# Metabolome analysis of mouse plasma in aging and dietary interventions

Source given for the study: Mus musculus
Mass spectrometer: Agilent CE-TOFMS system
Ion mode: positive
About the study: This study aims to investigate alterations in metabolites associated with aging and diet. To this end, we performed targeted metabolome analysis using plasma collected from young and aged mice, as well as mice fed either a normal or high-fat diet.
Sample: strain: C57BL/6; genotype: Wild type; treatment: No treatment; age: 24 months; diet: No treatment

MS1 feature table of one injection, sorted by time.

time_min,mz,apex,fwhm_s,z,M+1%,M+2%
24.75,135.002,6.7e3,5,-,-,-
24.76,487.359,3.2e3,310,1,33,-
24.76,84.962,3.1e3,52,-,-,-
24.77,66.230,7.9e3,7,-,-,-
24.77,162.995,4.2e3,11,-,-,-
24.80,165.063,3.7e3,4,-,-,-
24.80,83.149,3.0e3,28,-,-,-
24.85,68.016,3.9e3,5,-,-,-
24.85,66.973,3.0e3,5,-,-,-
24.85,267.228,2.4e3,7,-,-,-
24.86,425.213,6.4e3,15,-,-,-
24.88,134.997,5.6e3,5,-,-,-
24.88,68.997,5.3e3,5,-,-,-
24.89,67.026,3.3e3,3,-,-,-
24.89,67.209,3.1e3,4,-,-,-
24.91,425.219,6.7e3,5,-,-,-
24.93,51.105,2.7e3,52,-,-,-
24.95,135.001,5.0e3,6,-,-,-
24.95,66.728,3.9e3,7,-,-,-
24.95,67.271,2.7e3,8,-,-,-
24.97,66.940,3.2e3,5,-,-,-
24.98,65.612,1.9e4,9,-,-,-
24.98,69.000,4.9e3,23,-,-,-
24.99,66.024,8.8e3,8,-,-,-
25.02,134.997,5.7e3,8,-,-,-
25.02,162.995,3.8e3,4,-,-,-
25.02,297.239,2.8e3,21,-,-,-
25.02,87.080,2.7e3,45,-,-,-
25.03,65.790,1.2e4,7,-,-,-
25.05,67.337,2.5e3,3,-,-,-
25.06,425.212,6.5e3,7,-,-,-
25.07,425.220,6.5e3,17,-,-,-
25.07,116.986,4.5e3,15,-,-,-
25.09,135.002,5.4e3,19,-,-,-
25.09,67.238,2.7e3,5,-,-,-
25.10,65.724,1.5e4,5,-,-,-
25.10,66.738,3.9e3,7,-,-,-
25.13,65.907,9.9e3,9,-,-,-
25.15,66.230,8.0e3,5,-,-,-
25.15,162.990,4.0e3,13,-,-,-
25.15,107.069,3.8e3,5,-,-,-
25.15,182.033,2.9e3,49,-,-,-
25.16,67.190,3.1e3,9,-,-,-
25.18,117.010,2.5e3,4,-,-,-
25.19,66.926,3.2e3,6,-,-,-
25.21,66.168,1.3e4,4,-,-,-
25.21,66.709,4.3e3,9,-,-,-
25.21,66.681,4.1e3,9,-,-,-
25.21,66.907,3.3e3,3,-,-,-
25.28,134.997,4.3e3,7,-,-,-
25.30,425.213,6.1e3,15,-,-,-
25.31,66.427,5.4e3,5,-,-,-
25.38,117.010,3.0e3,7,-,-,-
25.39,116.986,5.0e3,14,-,-,-
25.39,66.879,3.7e3,7,-,-,-
25.43,66.028,8.7e3,7,-,-,-
25.43,66.314,6.6e3,8,-,-,-
25.45,66.992,3.1e3,5,-,-,-
25.47,66.253,7.6e3,6,-,-,-
25.48,51.106,2.7e3,36,-,-,-
25.49,65.818,1.2e4,5,-,-,-
25.49,68.024,3.9e3,11,-,-,-
25.49,125.039,3.2e3,494,-,-,-
25.51,66.160,1.3e4,13,-,-,-
25.52,182.038,2.6e3,7,-,-,-
25.52,297.239,2.4e3,11,-,-,-
25.53,66.559,4.7e3,5,-,-,-
25.55,66.738,3.9e3,6,-,-,-
25.56,116.996,5.1e3,6,-,-,-
25.57,135.002,5.3e3,18,-,-,-
25.57,66.978,3.2e3,7,-,-,-
25.59,182.033,2.8e3,31,-,-,-
25.59,74.135,2.5e3,6,-,-,-
25.60,66.375,6.0e3,6,-,-,-
25.60,83.149,3.2e3,39,-,-,-
25.62,68.020,4.0e3,5,-,-,-
25.62,413.324,3.6e3,133,-,-,-
25.65,134.997,5.2e3,20,-,-,-
25.65,116.986,4.7e3,14,-,-,-
25.66,97.171,1.1e4,7,-,-,-
25.66,425.213,6.4e3,10,-,-,-
25.66,84.077,2.5e3,171,-,-,-
25.70,67.256,2.9e3,6,-,-,-
25.71,67.025,3.1e3,5,-,-,-
25.71,117.010,2.8e3,8,-,-,-
25.71,385.291,2.6e3,119,-,-,-
25.75,66.601,4.5e3,7,-,-,-
25.76,65.635,1.8e4,5,-,-,-
25.77,66.690,4.1e3,10,-,-,-
25.79,66.253,7.8e3,9,-,-,-
25.80,68.020,4.0e3,31,-,-,-
25.81,425.213,6.1e3,3,-,-,-
25.81,83.149,3.1e3,19,-,-,-
25.83,297.239,2.6e3,9,-,-,-
25.85,134.997,6.0e3,5,-,-,-
25.85,162.990,4.2e3,10,-,-,-
25.87,66.160,1.3e4,4,-,-,-
25.90,66.738,4.0e3,5,-,-,-
25.90,97.211,2.7e3,8,-,-,-
25.92,66.399,5.9e3,5,-,-,-
